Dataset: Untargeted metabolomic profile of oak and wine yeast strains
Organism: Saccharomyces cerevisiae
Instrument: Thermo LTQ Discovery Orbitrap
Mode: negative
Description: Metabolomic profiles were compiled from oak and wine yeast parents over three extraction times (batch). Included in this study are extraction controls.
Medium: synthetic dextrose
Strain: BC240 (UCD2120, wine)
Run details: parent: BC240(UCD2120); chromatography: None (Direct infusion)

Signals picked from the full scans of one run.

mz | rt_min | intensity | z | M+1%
314.891 | 0.06 | 2.7e4 | - | -
168.028 | 0.07 | 2.8e5 | - | -
141.017 | 0.07 | 1.6e5 | - | -
283.030 | 0.07 | 1.2e5 | - | -
167.044 | 0.07 | 1.1e5 | - | -
321.211 | 0.07 | 6.1e4 | - | -
96.961 | 0.08 | 1.3e7 | - | -
307.195 | 0.08 | 1.4e6 | 1 | 14
259.023 | 0.08 | 3.6e5 | - | -
328.059 | 0.08 | 2.3e5 | - | -
337.206 | 0.08 | 1.7e5 | - | -
118.943 | 0.08 | 1.2e5 | - | -
381.232 | 0.08 | 9.0e4 | - | -
353.201 | 0.08 | 5.8e4 | - | -
208.974 | 0.08 | 5.3e4 | - | -
294.047 | 0.08 | 4.5e4 | - | -
279.164 | 0.09 | 6.8e5 | - | -
216.919 | 0.09 | 2.9e5 | - | -
178.964 | 0.09 | 1.7e5 | - | -
129.020 | 0.09 | 1.0e5 | - | -
321.064 | 0.09 | 8.7e4 | - | -
187.025 | 0.09 | 8.0e4 | - | -
380.073 | 0.09 | 7.9e4 | - | -
775.467 | 0.09 | 7.5e4 | 1 | 53
216.929 | 0.09 | 7.1e4 | - | -
374.816 | 0.09 | 6.4e4 | - | -
378.973 | 0.09 | 5.5e4 | - | -
280.995 | 0.09 | 3.0e4 | - | -
285.010 | 0.10 | 1.2e5 | - | -
323.190 | 0.10 | 1.1e5 | - | -
367.217 | 0.10 | 7.8e4 | - | -
289.033 | 0.10 | 7.6e4 | - | -
486.024 | 0.10 | 4.9e4 | - | -
134.048 | 0.10 | 4.6e4 | - | -
176.937 | 0.10 | 4.2e4 | - | -
267.145 | 0.10 | 2.8e4 | - | -
293.180 | 0.10 | 9.7e5 | 1 | 15
338.989 | 0.10 | 4.1e5 | - | -
378.073 | 0.10 | 1.3e5 | - | -
265.996 | 0.10 | 1.1e5 | - | -
156.927 | 0.10 | 5.6e4 | - | -
354.830 | 0.10 | 4.8e4 | - | -
565.049 | 0.10 | 4.5e4 | - | -
699.874 | 0.10 | 4.3e4 | - | -
323.029 | 0.10 | 4.0e4 | - | -
158.926 | 0.10 | 4.0e4 | - | -
228.099 | 0.10 | 3.8e4 | - | -
540.056 | 0.10 | 3.4e4 | - | -
284.014 | 0.10 | 3.4e4 | - | -
309.174 | 0.11 | 7.3e4 | - | -
606.076 | 0.11 | 5.7e4 | - | -
571.290 | 0.11 | 4.5e4 | - | -
411.243 | 0.11 | 4.3e4 | - | -
275.018 | 0.11 | 3.9e4 | - | -
281.160 | 0.11 | 3.6e4 | - | -
96.961 | 0.12 | 1.7e7 | - | -
216.910 | 0.12 | 2.4e6 | - | -
265.148 | 0.12 | 6.3e5 | 1 | 11
218.906 | 0.12 | 2.0e5 | - | -
297.154 | 0.12 | 1.0e5 | - | -
191.020 | 0.12 | 9.1e4 | - | -
356.991 | 0.12 | 8.5e4 | - | -
174.938 | 0.12 | 8.2e4 | - | -
241.012 | 0.12 | 7.2e4 | - | -
138.981 | 0.12 | 6.5e4 | - | -
171.007 | 0.12 | 4.3e4 | - | -
210.089 | 0.12 | 3.6e4 | - | -
112.013 | 0.12 | 3.6e4 | - | -
456.809 | 0.12 | 3.3e4 | - | -
194.928 | 0.13 | 5.6e6 | - | -
98.956 | 0.13 | 7.9e5 | - | -
325.185 | 0.13 | 6.9e5 | 1 | 17
311.169 | 0.13 | 4.4e5 | 1 | 22
196.924 | 0.13 | 4.2e5 | - | -
339.200 | 0.13 | 3.5e5 | 1 | 22
352.834 | 0.13 | 3.3e5 | - | -
299.260 | 0.13 | 2.7e5 | - | -
336.860 | 0.13 | 2.2e5 | - | -
171.140 | 0.13 | 1.9e5 | - | -
314.877 | 0.13 | 1.6e5 | - | -
253.218 | 0.13 | 1.4e5 | - | -
98.965 | 0.13 | 1.2e5 | - | -
196.932 | 0.13 | 8.9e4 | - | -
297.244 | 0.13 | 8.5e4 | - | -
488.756 | 0.13 | 8.2e4 | - | -
81.954 | 0.13 | 7.9e4 | - | -
195.927 | 0.13 | 7.1e4 | - | -
439.077 | 0.13 | 4.9e4 | - | -
505.989 | 0.13 | 4.1e4 | - | -
316.874 | 0.13 | 3.0e4 | - | -
79.958 | 0.14 | 2.1e6 | - | -
227.202 | 0.14 | 1.5e6 | 1 | 12
78.959 | 0.14 | 4.9e5 | - | -
271.228 | 0.14 | 2.4e5 | 1 | 21
330.851 | 0.14 | 1.7e5 | - | -
199.171 | 0.14 | 1.3e5 | - | -
97.960 | 0.14 | 1.3e5 | - | -
229.012 | 0.14 | 1.1e5 | - | -
87.009 | 0.14 | 1.0e5 | - | -
184.986 | 0.14 | 7.3e4 | - | -
472.782 | 0.14 | 6.5e4 | - | -
132.086 | 0.14 | 4.1e4 | - | -
292.896 | 0.14 | 3.9e4 | - | -
160.008 | 0.14 | 3.2e4 | - | -
255.233 | 0.14 | 2.6e6 | 1 | 16
88.041 | 0.14 | 1.3e5 | - | -
244.014 | 0.14 | 1.1e5 | - | -
282.252 | 0.14 | 8.1e4 | - | -
280.986 | 0.14 | 7.9e4 | - | -
326.980 | 0.14 | 7.0e4 | - | -
269.213 | 0.14 | 6.3e4 | - | -
195.739 | 0.14 | 5.2e4 | - | -
118.981 | 0.14 | 4.9e4 | - | -
450.800 | 0.14 | 4.6e4 | - | -
254.079 | 0.14 | 4.4e4 | - | -
218.914 | 0.14 | 3.6e4 | - | -
91.041 | 0.14 | 3.6e4 | - | -
132.997 | 0.14 | 3.3e4 | - | -
370.805 | 0.14 | 2.9e4 | - | -
260.026 | 0.14 | 2.5e4 | - | -
96.970 | 0.15 | 1.1e6 | - | -
368.808 | 0.15 | 1.7e5 | - | -
272.089 | 0.15 | 1.4e5 | - | -
130.088 | 0.15 | 1.3e5 | - | -
116.072 | 0.15 | 1.0e5 | - | -
234.883 | 0.15 | 9.3e4 | - | -
114.057 | 0.15 | 8.2e4 | - | -
266.959 | 0.15 | 7.6e4 | - | -
269.249 | 0.15 | 7.1e4 | - | -
300.263 | 0.15 | 6.4e4 | - | -
217.909 | 0.15 | 4.1e4 | - | -
307.080 | 0.15 | 3.9e4 | - | -
233.883 | 0.15 | 3.8e4 | - | -
194.937 | 0.16 | 1.0e6 | - | -
101.025 | 0.16 | 4.4e5 | - | -
404.045 | 0.16 | 3.1e5 | 1 | 14
313.045 | 0.16 | 5.4e4 | - | -
254.904 | 0.16 | 4.8e4 | - | -
327.181 | 0.16 | 3.1e4 | - | -
232.884 | 0.17 | 2.2e6 | - | -
111.009 | 0.17 | 8.5e5 | 1 | 7
379.070 | 0.17 | 6.8e5 | - | -
393.085 | 0.17 | 3.1e5 | 1 | 14
125.025 | 0.17 | 2.2e5 | - | -
143.047 | 0.17 | 1.3e5 | - | -
234.879 | 0.17 | 1.1e5 | - | -
115.041 | 0.17 | 9.4e4 | - | -
392.089 | 0.17 | 6.6e4 | - | -
227.141 | 0.17 | 6.4e4 | - | -
205.036 | 0.17 | 5.5e4 | - | -
394.947 | 0.17 | 4.8e4 | - | -
782.961 | 0.17 | 4.0e4 | - | -
308.073 | 0.17 | 3.4e4 | - | -
103.060 | 0.17 | 2.9e4 | - | -
144.067 | 0.17 | 2.9e4 | - | -
272.056 | 0.18 | 5.0e5 | 1 | 8
113.025 | 0.18 | 3.5e5 | - | -
232.893 | 0.18 | 3.0e5 | - | -
85.030 | 0.18 | 1.5e5 | - | -
390.791 | 0.18 | 9.8e4 | - | -
224.948 | 0.18 | 8.8e4 | - | -
174.947 | 0.18 | 7.3e4 | - | -
243.030 | 0.18 | 6.8e4 | - | -
173.010 | 0.18 | 6.5e4 | - | -
95.014 | 0.18 | 5.8e4 | - | -
275.126 | 0.18 | 5.3e4 | - | -
145.032 | 0.18 | 5.2e4 | - | -
406.764 | 0.18 | 4.9e4 | - | -
244.023 | 0.18 | 3.6e4 | - | -
96.961 | 0.19 | 1.3e7 | - | -
277.024 | 0.19 | 7.5e5 | 1 | 7
306.077 | 0.19 | 4.7e5 | - | -
281.970 | 0.19 | 7.7e4 | - | -
154.999 | 0.19 | 6.4e4 | - | -
145.015 | 0.19 | 4.4e4 | - | -
238.902 | 0.19 | 2.5e4 | - | -
495.044 | 0.19 | 7.3e4 | - | -
310.012 | 0.19 | 7.0e4 | - | -
363.111 | 0.19 | 5.6e4 | - | -
99.046 | 0.19 | 3.9e4 | - | -
310.021 | 0.19 | 2.8e4 | - | -
254.866 | 0.20 | 1.5e5 | - | -
314.980 | 0.20 | 1.3e5 | - | -
321.064 | 0.20 | 1.3e5 | - | -
335.080 | 0.20 | 9.2e4 | - | -
206.937 | 0.20 | 7.4e4 | - | -
205.053 | 0.20 | 6.8e4 | - | -
243.039 | 0.20 | 5.4e4 | - | -
101.072 | 0.20 | 2.7e4 | - | -
174.089 | 0.21 | 5.9e5 | 1 | 5
102.056 | 0.21 | 5.6e5 | - | -
277.033 | 0.21 | 3.0e5 | - | -
247.063 | 0.21 | 2.0e5 | - | -
168.991 | 0.21 | 1.6e5 | - | -
270.840 | 0.21 | 1.4e5 | - | -
376.945 | 0.21 | 1.3e5 | - | -
303.952 | 0.21 | 1.2e5 | - | -
450.903 | 0.21 | 1.0e5 | - | -
434.929 | 0.21 | 9.3e4 | - | -
187.042 | 0.21 | 7.7e4 | - | -
173.094 | 0.21 | 6.6e4 | - | -
280.995 | 0.21 | 5.8e4 | - | -
157.032 | 0.21 | 4.1e4 | - | -
115.004 | 0.21 | 4.0e4 | - | -
223.029 | 0.21 | 2.5e4 | - | -
146.046 | 0.22 | 2.5e6 | 1 | 5
131.083 | 0.22 | 6.9e5 | - | -
132.031 | 0.22 | 6.3e5 | - | -
128.036 | 0.22 | 4.0e5 | - | -
326.110 | 0.22 | 2.5e5 | - | -
354.152 | 0.22 | 1.7e5 | - | -
134.916 | 0.22 | 1.2e5 | - | -
215.033 | 0.22 | 1.1e5 | - | -
319.926 | 0.22 | 9.5e4 | - | -
254.959 | 0.22 | 8.3e4 | - | -
188.057 | 0.22 | 8.0e4 | - | -
292.822 | 0.22 | 6.9e4 | - | -
325.933 | 0.22 | 5.6e4 | - | -
228.919 | 0.22 | 5.0e4 | - | -
303.961 | 0.22 | 3.9e4 | - | -
312.094 | 0.22 | 3.6e4 | - | -
217.030 | 0.22 | 3.6e4 | - | -
144.067 | 0.22 | 3.5e4 | - | -
196.823 | 0.22 | 2.3e4 | - | -
367.106 | 0.23 | 1.8e6 | 1 | 12
145.062 | 0.23 | 1.7e6 | 1 | 4
96.970 | 0.23 | 6.0e5 | - | -
366.109 | 0.23 | 4.3e5 | - | -
71.014 | 0.23 | 2.2e5 | - | -
307.085 | 0.23 | 1.4e5 | - | -
127.052 | 0.23 | 1.3e5 | - | -
118.051 | 0.23 | 1.2e5 | - | -
281.979 | 0.23 | 9.6e4 | - | -
104.036 | 0.23 | 6.5e4 | - | -
265.021 | 0.23 | 5.5e4 | - | -
277.074 | 0.23 | 5.5e4 | - | -
246.067 | 0.23 | 5.0e4 | - | -
699.870 | 0.23 | 4.7e4 | - | -
302.967 | 0.23 | 4.3e4 | - | -
108.997 | 0.23 | 4.3e4 | - | -
74.025 | 0.23 | 2.9e4 | - | -
325.126 | 0.23 | 4.7e5 | 1 | 12
184.002 | 0.23 | 2.6e5 | - | -
344.033 | 0.23 | 1.1e5 | - | -
167.044 | 0.23 | 7.3e4 | - | -
341.907 | 0.23 | 5.7e4 | - | -
196.071 | 0.23 | 4.2e4 | - | -
195.752 | 0.23 | 2.4e4 | - | -
168.028 | 0.24 | 1.8e5 | - | -
143.035 | 0.24 | 1.6e5 | - | -
156.991 | 0.24 | 1.2e5 | - | -
141.017 | 0.24 | 9.9e4 | - | -
183.018 | 0.24 | 8.0e4 | - | -
153.018 | 0.24 | 7.4e4 | - | -
217.013 | 0.24 | 5.3e4 | - | -
154.063 | 0.24 | 5.2e4 | - | -
336.962 | 0.24 | 5.0e4 | - | -
216.125 | 0.24 | 4.8e4 | - | -
276.848 | 0.24 | 4.8e4 | - | -
298.115 | 0.24 | 4.5e4 | - | -
364.066 | 0.24 | 3.3e4 | - | -
359.120 | 0.25 | 5.3e5 | 1 | 13
283.031 | 0.25 | 8.0e4 | - | -
202.904 | 0.25 | 6.1e4 | - | -
251.990 | 0.25 | 5.1e4 | - | -
115.921 | 0.25 | 4.9e4 | - | -
352.936 | 0.25 | 4.0e4 | - | -
66.086 | 0.25 | 2.1e4 | - | -
59.014 | 0.26 | 1.5e5 | - | -
195.744 | 0.26 | 6.5e4 | - | -
399.749 | 0.26 | 5.1e4 | - | -
212.044 | 0.27 | 5.8e4 | - | -
268.860 | 0.27 | 3.6e4 | - | -
308.796 | 0.27 | 3.5e4 | - | -
169.987 | 0.27 | 3.5e4 | - | -
304.956 | 0.27 | 3.4e4 | - | -
179.057 | 0.28 | 1.2e6 | 1 | 5
89.025 | 0.28 | 4.7e5 | - | -
119.035 | 0.28 | 1.9e5 | - | -
131.036 | 0.28 | 4.7e4 | - | -
251.098 | 0.28 | 4.2e4 | - | -
290.842 | 0.28 | 4.2e4 | - | -
112.986 | 0.28 | 4.0e4 | - | -
161.046 | 0.29 | 2.0e5 | - | -
281.108 | 0.29 | 1.9e5 | - | -
311.146 | 0.29 | 5.1e4 | - | -
330.865 | 0.29 | 4.0e4 | - | -
149.046 | 0.29 | 3.8e4 | - | -
128.960 | 0.29 | 3.8e4 | - | -
240.881 | 0.30 | 2.4e4 | - | -
142.976 | 0.31 | 5.0e4 | - | -
157.028 | 0.31 | 4.3e4 | - | -
196.821 | 0.31 | 3.0e4 | - | -
195.738 | 0.32 | 4.4e4 | - | -
205.053 | 0.33 | 4.5e4 | - | -
195.752 | 0.33 | 2.7e4 | - | -
318.865 | 0.34 | 8.2e4 | - | -
194.939 | 0.34 | 7.2e4 | - | -
147.068 | 0.34 | 6.8e4 | - | -
278.966 | 0.34 | 5.1e4 | - | -
195.748 | 0.34 | 4.5e4 | - | -
318.901 | 0.35 | 7.7e4 | - | -
308.891 | 0.35 | 4.4e4 | - | -
143.012 | 0.35 | 3.8e4 | - | -
206.929 | 0.35 | 3.6e4 | - | -
294.875 | 0.35 | 2.6e4 | - | -
236.861 | 0.36 | 3.4e5 | - | -
358.800 | 0.36 | 7.9e4 | - | -
304.849 | 0.36 | 7.4e4 | - | -
112.986 | 0.36 | 5.4e4 | - | -
230.914 | 0.36 | 4.4e4 | - | -
154.916 | 0.36 | 4.1e4 | - | -
192.958 | 0.36 | 3.6e4 | - | -
159.007 | 0.36 | 1.6e5 | - | -
157.064 | 0.36 | 1.4e5 | - | -
276.854 | 0.36 | 1.3e5 | - | -
158.971 | 0.36 | 5.9e4 | - | -
348.827 | 0.36 | 5.2e4 | - | -
336.818 | 0.36 | 4.3e4 | - | -
188.903 | 0.36 | 3.9e4 | - | -
173.958 | 0.36 | 3.8e4 | - | -
160.950 | 0.37 | 3.6e5 | - | -
116.960 | 0.37 | 2.8e5 | - | -
320.844 | 0.37 | 1.2e5 | - | -
354.831 | 0.37 | 6.2e4 | - | -
308.928 | 0.37 | 4.8e4 | - | -
254.907 | 0.38 | 3.1e4 | - | -
132.937 | 0.38 | 2.6e4 | - | -
238.860 | 0.39 | 6.4e4 | - | -
230.950 | 0.39 | 5.4e4 | - | -
278.852 | 0.39 | 3.4e4 | - | -
143.108 | 0.39 | 2.6e4 | - | -
220.888 | 0.40 | 7.9e5 | - | -
192.994 | 0.40 | 1.9e5 | - | -
222.886 | 0.40 | 1.1e5 | - | -
198.906 | 0.40 | 7.6e4 | - | -
195.744 | 0.40 | 6.9e4 | - | -
173.105 | 0.40 | 6.8e4 | - | -
116.963 | 0.40 | 4.0e4 | - | -
264.950 | 0.41 | 5.0e4 | - | -
196.963 | 0.41 | 4.7e4 | - | -
57.035 | 0.41 | 3.1e4 | - | -
145.099 | 0.41 | 7.0e4 | - | -
157.124 | 0.41 | 3.5e4 | - | -
318.122 | 0.41 | 3.1e4 | - | -
195.747 | 0.42 | 7.1e4 | - | -
87.499 | 0.42 | 1.8e4 | - | -
270.849 | 0.43 | 1.1e5 | - | -
115.017 | 0.43 | 1.1e5 | - | -
304.870 | 0.43 | 9.4e4 | - | -
195.739 | 0.43 | 4.3e4 | - | -
279.002 | 0.43 | 3.6e4 | - | -
382.818 | 0.43 | 3.6e4 | - | -
174.955 | 0.43 | 2.6e4 | - | -
144.955 | 0.45 | 2.5e4 | - | -
342.826 | 0.45 | 1.5e5 | - | -
288.875 | 0.46 | 8.0e4 | - | -
381.232 | 0.47 | 5.2e4 | - | -
529.464 | 0.47 | 4.4e4 | - | -
680.230 | 0.47 | 3.7e4 | - | -
236.919 | 0.47 | 3.6e4 | - | -
254.875 | 0.48 | 1.4e5 | - | -
257.052 | 0.48 | 3.9e4 | - | -
782.976 | 0.48 | 3.6e4 | - | -
94.981 | 0.49 | 2.1e6 | - | -
76.970 | 0.49 | 7.3e5 | - | -
260.880 | 0.49 | 2.5e5 | - | -
144.976 | 0.49 | 1.5e5 | - | -
302.927 | 0.49 | 1.3e5 | - | -
150.948 | 0.49 | 4.6e4 | - | -
195.751 | 0.50 | 4.5e4 | - | -
252.961 | 0.50 | 3.0e4 | - | -
302.891 | 0.50 | 9.6e4 | - | -
214.940 | 0.51 | 3.4e4 | - | -
139.025 | 0.52 | 4.7e4 | - | -
317.612 | 0.52 | 2.8e4 | - | -
195.747 | 0.54 | 6.4e4 | - | -
89.025 | 0.54 | 2.6e4 | - | -
99.926 | 0.55 | 3.1e4 | - | -
292.891 | 0.56 | 3.4e4 | - | -
77.970 | 0.56 | 3.3e4 | - | -
99.007 | 0.57 | 4.5e4 | - | -
382.819 | 0.57 | 4.4e4 | - | -
59.014 | 0.57 | 3.1e4 | - | -
132.937 | 0.57 | 2.7e4 | - | -
195.750 | 0.58 | 4.3e4 | - | -
79.958 | 0.58 | 3.1e4 | - | -
311.296 | 0.58 | 4.0e4 | - | -
200.945 | 0.58 | 3.5e4 | - | -
66.086 | 0.58 | 2.9e4 | - | -
295.265 | 0.59 | 4.5e4 | - | -
196.969 | 0.59 | 2.7e4 | - | -
220.981 | 0.60 | 3.5e4 | - | -
366.845 | 0.61 | 6.8e4 | - | -
250.907 | 0.61 | 5.5e4 | - | -
204.971 | 0.61 | 2.5e4 | - | -
247.018 | 0.64 | 2.9e4 | - | -
327.302 | 0.65 | 3.9e4 | - | -
176.984 | 0.65 | 3.3e4 | - | -
195.742 | 0.66 | 7.1e4 | - | -
157.124 | 0.67 | 2.7e4 | - | -
